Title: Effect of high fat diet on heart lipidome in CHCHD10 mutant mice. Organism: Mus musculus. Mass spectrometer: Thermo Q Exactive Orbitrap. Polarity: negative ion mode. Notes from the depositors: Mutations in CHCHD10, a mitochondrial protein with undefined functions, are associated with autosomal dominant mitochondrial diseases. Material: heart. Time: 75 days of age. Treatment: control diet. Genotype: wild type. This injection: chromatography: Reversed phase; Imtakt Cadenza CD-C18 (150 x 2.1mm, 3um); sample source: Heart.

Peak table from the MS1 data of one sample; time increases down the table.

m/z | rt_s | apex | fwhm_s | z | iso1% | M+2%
1546.093 | 975 | 7.2e4 | 3 | - | - | -
994.524 | 975 | 6.9e4 | 7 | - | - | -
235.926 | 975 | 6.4e4 | 17 | - | - | -
1002.508 | 975 | 6.4e4 | 10 | - | - | -
833.511 | 975 | 6.1e4 | 5 | - | - | -
982.525 | 975 | 4.7e4 | 15 | - | - | -
887.556 | 976 | 3.0e5 | 20 | - | - | -
855.492 | 976 | 1.2e5 | 12 | - | - | -
236.105 | 976 | 1.1e5 | 18 | - | - | -
922.571 | 976 | 9.7e4 | 12 | - | - | -
830.497 | 976 | 8.3e4 | 10 | - | - | -
695.995 | 976 | 8.0e4 | 18 | - | - | -
953.536 | 976 | 7.7e4 | 14 | - | - | -
906.488 | 976 | 7.5e4 | 9 | 1 | 71 | -
547.507 | 976 | 7.3e4 | 8 | - | - | -
804.519 | 976 | 6.6e4 | 9 | - | - | -
347.040 | 976 | 6.3e4 | 8 | - | - | -
784.516 | 976 | 6.1e4 | 12 | - | - | -
326.187 | 976 | 6.1e4 | 13 | - | - | -
1038.500 | 976 | 5.7e4 | 5 | - | - | -
721.481 | 976 | 4.9e4 | 7 | - | - | -
1015.712 | 976 | 4.6e4 | 7 | - | - | -
767.519 | 978 | 1.5e5 | 16 | 1 | 55 | -
1556.088 | 978 | 9.9e4 | 6 | 1 | 116 | -
1473.079 | 978 | 7.8e4 | 8 | 1 | 113 | -
346.055 | 978 | 7.3e4 | 14 | - | - | -
1003.521 | 978 | 7.2e4 | 7 | - | - | -
976.508 | 978 | 5.7e4 | 5 | - | - | -
379.268 | 978 | 5.4e4 | 14 | - | - | -
779.542 | 979 | 1.3e5 | 9 | - | - | -
1580.148 | 979 | 1.0e5 | 8 | - | - | -
732.498 | 979 | 6.9e4 | 13 | - | - | -
951.525 | 979 | 6.8e4 | 6 | - | - | -
675.521 | 979 | 6.6e4 | 8 | - | - | -
899.515 | 979 | 6.2e4 | 6 | - | - | -
742.501 | 979 | 4.9e4 | 7 | - | - | -
1553.128 | 980 | 4.5e5 | 9 | 1 | 100 | 60
818.518 | 980 | 3.1e5 | 10 | - | - | -
832.544 | 980 | 2.0e5 | 9 | 1 | 52 | -
805.526 | 980 | 1.5e5 | 5 | - | - | -
831.527 | 980 | 1.4e5 | 10 | - | - | -
1453.093 | 980 | 1.0e5 | 5 | 1 | 94 | 77
1570.113 | 980 | 9.9e4 | 7 | 1 | 77 | -
930.660 | 980 | 9.1e4 | 10 | 1 | 78 | -
945.514 | 980 | 7.6e4 | 6 | - | - | -
888.560 | 980 | 7.6e4 | 13 | - | - | -
906.616 | 980 | 7.5e4 | 7 | - | - | -
312.172 | 980 | 5.6e4 | 7 | - | - | -
883.539 | 981 | 3.6e5 | 9 | 1 | 44 | -
877.529 | 981 | 1.9e5 | 7 | - | - | -
814.535 | 981 | 1.8e5 | 18 | - | - | -
799.540 | 981 | 1.6e5 | 10 | - | - | -
1518.123 | 981 | 1.1e5 | 6 | 1 | 90 | -
900.528 | 981 | 7.5e4 | 3 | - | - | -
1166.992 | 981 | 5.6e4 | 8 | - | - | -
957.677 | 981 | 5.4e4 | 5 | - | - | -
299.259 | 981 | 5.0e4 | 7 | - | - | -
871.533 | 981 | 4.9e4 | 7 | - | - | -
804.555 | 981 | 4.8e4 | 8 | - | - | -
1450.133 | 982 | 3.6e5 | 8 | 1 | 94 | 52
778.538 | 982 | 3.1e5 | 7 | - | - | -
806.539 | 982 | 1.3e5 | 22 | - | - | -
1266.984 | 982 | 1.2e5 | 20 | - | - | -
690.506 | 982 | 1.0e5 | 12 | 1 | 49 | -
895.497 | 982 | 8.9e4 | 6 | - | - | -
1559.079 | 983 | 1.9e5 | 8 | 1 | 134 | -
892.488 | 983 | 1.5e5 | 10 | 1 | 69 | -
716.503 | 983 | 1.4e5 | 9 | - | - | -
720.497 | 983 | 1.2e5 | 12 | - | - | -
634.881 | 983 | 1.2e5 | 10 | - | - | -
970.580 | 983 | 8.2e4 | 9 | - | - | -
809.519 | 985 | 4.5e5 | 9 | 1 | 65 | -
231.931 | 985 | 2.9e5 | 22 | - | - | -
919.505 | 985 | 2.7e5 | 7 | 1 | 63 | -
339.200 | 985 | 2.4e5 | 25 | - | - | -
297.153 | 985 | 1.1e5 | 20 | - | - | -
1541.062 | 985 | 9.3e4 | 6 | - | - | -
941.487 | 985 | 8.4e4 | 5 | - | - | -
860.545 | 986 | 5.3e5 | 14 | - | - | -
924.499 | 986 | 3.8e5 | 8 | 1 | 51 | -
902.515 | 986 | 2.2e5 | 8 | - | - | -
1566.967 | 986 | 1.4e5 | 5 | - | - | -
782.536 | 986 | 1.3e5 | 6 | - | - | -
208.635 | 987 | 3.6e5 | 8 | - | - | -
979.453 | 987 | 3.3e5 | 7 | 1 | 36 | -
918.480 | 987 | 3.3e5 | 9 | - | - | -
872.486 | 987 | 2.8e5 | 7 | 1 | 38 | -
903.521 | 987 | 2.7e5 | 8 | - | - | -
934.457 | 987 | 1.5e5 | 6 | - | - | -
208.760 | 987 | 1.0e5 | 7 | - | - | -
723.618 | 987 | 8.5e4 | 7 | - | - | -
1566.073 | 988 | 3.0e5 | 7 | 1 | 99 | -
1572.169 | 988 | 2.8e5 | 8 | 1 | 99 | -
799.629 | 988 | 1.8e5 | 7 | - | - | -
874.555 | 988 | 1.7e5 | 14 | - | - | -
208.886 | 988 | 1.5e5 | 8 | - | - | -
793.534 | 988 | 1.5e5 | 10 | - | - | -
810.567 | 988 | 1.4e5 | 9 | - | - | -
835.164 | 988 | 1.2e5 | 10 | - | - | -
937.456 | 988 | 1.1e5 | 9 | - | - | -
